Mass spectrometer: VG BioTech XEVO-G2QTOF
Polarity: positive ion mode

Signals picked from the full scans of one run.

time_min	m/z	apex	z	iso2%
3.37	176.043	2.7e2	-	-
3.37	664.114	5.8e2	-	-
3.37	811.205	4.7e2	-	-
3.38	607.148	6.2e2	-	-
3.38	790.270	3.6e2	-	-
3.38	487.059	3.1e2	-	-
3.38	741.207	2.8e2	-	-
3.38	209.071	5.8e2	-	-
3.38	426.084	3.9e2	-	-
3.38	182.985	3.5e2	-	-
3.38	174.968	2.9e2	-	-
3.39	387.127	4.7e2	-	-
3.39	665.117	4.5e2	1	-
3.39	757.224	5.6e2	-	-
3.39	539.200	4.7e2	1	-
3.39	308.114	3.0e2	-	-
3.40	919.258	3.1e2	1	-
3.40	539.192	4.8e2	-	-
3.40	419.697	4.2e2	-	-
3.40	158.004	3.7e2	-	-
3.41	207.141	4.2e2	-	-
3.41	425.081	6.4e2	-	-
3.41	920.279	3.4e2	-	-
3.41	199.989	3.1e2	-	-
3.42	225.152	4.2e2	-	-
3.42	110.020	6.3e2	-	-
3.42	175.149	3.0e2	-	-
3.42	171.149	2.9e2	-	-
3.43	356.119	6.4e2	-	-
3.43	919.271	5.8e2	-	-
3.43	123.117	3.3e2	-	-
3.43	440.035	3.1e2	-	-
3.43	186.963	2.9e2	-	-
3.43	225.149	6.7e2	-	-
3.43	194.074	3.8e2	-	-
3.43	757.225	3.6e2	-	-
3.43	425.160	3.8e2	1	-
3.44	355.178	4.0e2	-	-
3.44	179.071	3.8e2	-	-
3.44	175.119	2.8e2	-	-
3.44	356.124	2.8e2	-	-
3.44	130.966	4.0e2	-	-
3.45	613.180	5.4e2	-	-
3.45	194.069	5.1e2	-	-
3.45	538.185	4.6e2	-	-
3.45	649.119	3.9e2	-	-
3.45	158.004	3.7e2	-	-
3.46	225.145	2.9e2	-	-
3.47	111.018	4.0e2	-	-
3.47	373.126	3.3e2	-	-
3.47	227.168	3.4e2	-	-
3.47	341.138	3.9e2	-	-
3.47	112.018	3.2e2	-	-
3.48	224.071	6.0e2	-	-
3.48	226.080	3.5e2	-	-
3.48	186.956	6.6e2	-	-
3.48	224.068	5.3e2	-	-
3.48	369.122	2.8e2	-	-
3.48	175.040	4.6e2	-	-
3.48	182.985	4.2e2	-	-
3.48	432.255	2.7e2	-	-
3.49	440.040	3.6e2	-	-
3.49	141.959	3.4e2	-	-
3.49	386.117	3.1e2	-	-
3.49	432.185	4.2e2	-	-
3.49	401.123	3.3e2	-	-
3.49	112.018	2.8e2	-	-
3.49	238.070	5.0e2	-	-
3.50	425.082	5.4e2	-	-
3.50	177.081	3.0e2	-	-
3.50	177.056	3.8e2	-	-
3.50	219.059	3.0e2	-	-
3.50	452.037	2.8e2	-	-
3.51	177.078	4.0e2	-	-
3.51	269.060	3.4e2	-	-
3.51	199.988	3.2e2	-	-
3.51	207.141	3.6e2	-	-
3.51	130.968	4.5e2	-	-
3.51	449.101	3.1e2	-	-
3.52	612.165	3.2e2	-	-
3.52	404.151	3.0e2	-	-
3.53	110.020	6.6e2	-	-
3.53	355.120	5.2e2	1	-
3.53	182.986	3.2e2	-	-
3.53	130.967	4.3e2	-	-
3.53	208.072	4.2e2	-	-
3.54	595.172	3.1e2	-	-
3.54	234.086	2.9e2	-	-
3.54	191.140	5.8e2	-	-
3.54	112.017	4.8e2	-	-
3.54	141.958	3.2e2	-	-
3.55	191.035	4.0e2	-	-
3.55	175.119	3.2e2	-	-
3.55	225.078	5.7e2	-	-
3.55	161.134	4.7e2	-	-
3.55	135.119	3.2e2	-	-
3.55	227.167	4.7e2	-	-
3.55	371.207	3.2e2	-	-
3.55	215.073	2.7e2	-	-
3.55	161.132	4.3e2	-	-
3.55	1344.352	3.4e2	-	-
3.55	113.060	3.2e2	-	-
3.55	392.072	2.8e2	-	-
3.56	163.113	5.1e2	-	-
3.56	225.147	6.5e2	-	-
3.56	399.127	3.5e2	-	-
3.56	149.096	6.1e2	-	-
3.56	1343.351	5.4e2	-	-
3.56	227.162	3.4e2	-	-
3.56	179.141	2.8e2	-	-
3.56	440.113	4.0e2	-	-
3.57	433.115	6.5e2	-	-
3.57	399.121	3.6e2	-	-
3.57	492.150	3.5e2	-	-
3.57	135.117	4.4e2	-	-
3.57	1343.366	3.3e2	-	-
3.58	158.005	3.8e2	-	-
3.59	208.139	3.8e2	-	-
3.59	237.070	3.5e2	-	-
3.59	432.254	3.0e2	-	-
3.59	158.002	4.7e2	-	-
3.60	159.965	3.0e2	-	-
3.60	112.018	2.8e2	-	-
3.60	339.103	3.2e2	-	-
3.60	425.163	2.7e2	-	-
3.60	787.226	3.1e2	1	-
3.60	141.958	4.1e2	-	-
3.60	433.110	3.7e2	-	-
3.61	339.112	3.1e2	-	-
3.61	130.966	5.5e2	-	-
3.61	175.149	3.4e2	-	-
3.61	197.117	3.4e2	-	-
3.62	182.983	3.1e2	-	-
3.62	207.145	5.3e2	-	-
3.63	182.988	3.2e2	-	-
3.63	128.951	3.2e2	-	-
3.63	335.160	3.3e2	-	-
3.63	130.050	2.8e2	-	-
3.64	355.121	5.9e2	-	-
3.64	705.215	3.9e2	1	-
3.64	161.079	3.9e2	-	-
3.64	182.985	3.3e2	1	53
3.64	208.071	5.7e2	-	-
3.64	141.961	3.1e2	-	-
3.64	112.018	3.0e2	-	-
3.65	509.184	3.2e2	-	-
3.65	335.161	6.0e2	-	-
3.65	191.144	6.3e2	-	-
3.65	111.020	6.2e2	-	-
3.66	141.957	2.9e2	-	-
3.66	191.036	3.0e2	-	-
3.66	325.056	6.6e2	-	-
3.66	648.085	3.8e2	-	-
3.67	175.151	3.0e2	-	-
3.67	208.067	2.9e2	-	-
3.67	598.176	3.2e2	-	-
3.68	130.966	4.3e2	-	-
3.68	648.079	3.8e2	-	-
3.68	175.148	3.2e2	-	-
3.68	186.959	5.6e2	-	-
3.68	649.081	2.8e2	-	-
3.68	622.123	3.2e2	-	-
3.68	649.092	3.2e2	1	-
3.68	227.167	2.9e2	-	-
3.68	435.114	3.1e2	-	-
3.69	287.055	3.1e2	-	-
3.70	173.101	4.2e2	-	-
3.71	104.034	3.6e2	-	-
3.71	158.002	3.8e2	-	-
3.72	200.091	5.0e2	-	-
3.72	162.055	4.6e2	-	-
3.72	225.148	3.5e2	-	-
3.72	182.988	2.9e2	-	-
3.72	218.105	5.0e2	-	-
3.73	162.057	4.4e2	-	-
3.73	225.152	3.1e2	-	-
3.73	463.126	5.6e2	-	-
3.74	158.005	4.4e2	-	-
3.74	207.141	2.7e2	-	-
3.74	626.195	4.0e2	-	-
3.75	626.186	6.5e2	-	-
3.75	159.043	3.7e2	-	-
3.75	112.019	3.1e2	-	-
3.76	340.159	4.1e2	-	-
3.76	128.951	2.9e2	-	-
3.76	231.050	4.4e2	-	-
3.76	361.091	5.0e2	-	-
3.77	207.138	4.1e2	-	-
3.77	127.040	4.5e2	-	-
3.78	171.992	3.4e2	-	-
3.78	207.065	4.8e2	-	-
3.78	575.174	3.7e2	-	-
3.78	182.986	3.1e2	-	-
3.78	742.238	2.8e2	-	-
3.78	113.964	2.7e2	-	-
3.79	231.054	3.6e2	-	-
3.79	171.150	3.3e2	-	-
3.80	575.185	3.3e2	1	-
3.80	315.136	6.6e2	1	-
3.81	169.977	2.8e2	-	-
